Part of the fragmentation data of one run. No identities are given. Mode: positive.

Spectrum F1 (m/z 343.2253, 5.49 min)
mass/charge;rel. int.
343.2259;1000
341.2069;129
131.0497;102
147.1182;80
164.1056;60
81.0702;54
180.1363;49
112.0765;46
95.0839;45
113.0796;45
132.0529;43
163.0730;35

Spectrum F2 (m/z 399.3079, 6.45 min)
mass/charge;rel. int.
399.3092;1000
135.1157;32
163.1088;30
245.2257;30
153.0220;29
121.0652;29
161.1336;29
211.0984;25

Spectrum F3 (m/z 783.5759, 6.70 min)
mass/charge;rel. int.
403.2827;1000
404.2861;260
401.2671;243
405.2934;67
402.2709;67

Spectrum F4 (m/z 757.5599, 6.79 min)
mass/charge;rel. int.
377.2674;1000
403.2826;984
401.2668;354
404.2864;258
378.2709;242
402.2716;76
405.2924;53
379.2758;41

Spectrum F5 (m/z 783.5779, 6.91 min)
mass/charge;rel. int.
403.2831;1000
404.2867;258
401.2677;131
405.2934;52

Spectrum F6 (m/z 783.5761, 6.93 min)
mass/charge;rel. int.
403.2827;1000
404.2863;239
401.2676;137
405.2919;49

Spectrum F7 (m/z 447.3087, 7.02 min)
mass/charge;rel. int.
447.3097;1000
387.2860;101
165.0927;86
445.3220;63
377.2731;53
445.2665;51
179.1077;43
379.2863;39
109.1008;37
378.2783;35
140.0704;35
177.0895;33
121.1016;33
251.0845;32

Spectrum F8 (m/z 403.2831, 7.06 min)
mass/charge;rel. int.
403.2837;1000
401.2665;126
401.2223;40
125.0206;36
113.0612;29
163.0764;24
179.0697;23
137.0611;21
347.2433;21
360.3225;21
138.0609;20

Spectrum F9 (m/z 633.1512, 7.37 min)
mass/charge;rel. int.
633.1509;1000
357.0688;96
355.0706;52
223.0654;51
226.9554;44
631.4747;41
225.0563;34
301.0613;34
224.0657;31
356.0707;31
287.0091;31
299.0625;29
158.9640;28
361.0249;28

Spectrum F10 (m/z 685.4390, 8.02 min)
mass/charge;rel. int.
685.4384;1000
216.9274;21
683.6167;17
158.9643;10
683.4941;10
200.9544;9
345.2384;8
415.3318;7
90.9758;7
481.2057;7
226.9502;7
310.9306;6
395.2519;6
683.7966;6

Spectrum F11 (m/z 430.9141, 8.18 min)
mass/charge;rel. int.
429.3284;1000
158.9645;521
90.9764;508
226.9524;295
184.8895;68

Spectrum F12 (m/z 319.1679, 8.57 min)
mass/charge;rel. int.
319.1674;1000
184.8895;173
213.1104;108
237.1096;56
278.1386;44
238.1061;35
280.1107;35

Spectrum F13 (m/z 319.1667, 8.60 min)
mass/charge;rel. int.
319.1677;1000
184.8912;169
213.1130;153
278.1410;77
238.0999;40
236.1082;36
107.0601;35
214.1171;35
261.1144;32

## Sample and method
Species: Homo sapiens
MS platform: maXis
Preparation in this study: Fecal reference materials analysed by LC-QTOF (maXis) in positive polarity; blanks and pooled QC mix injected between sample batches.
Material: homogenized human fecal material
Method: positive polarity, maXis Q-TOF
Study: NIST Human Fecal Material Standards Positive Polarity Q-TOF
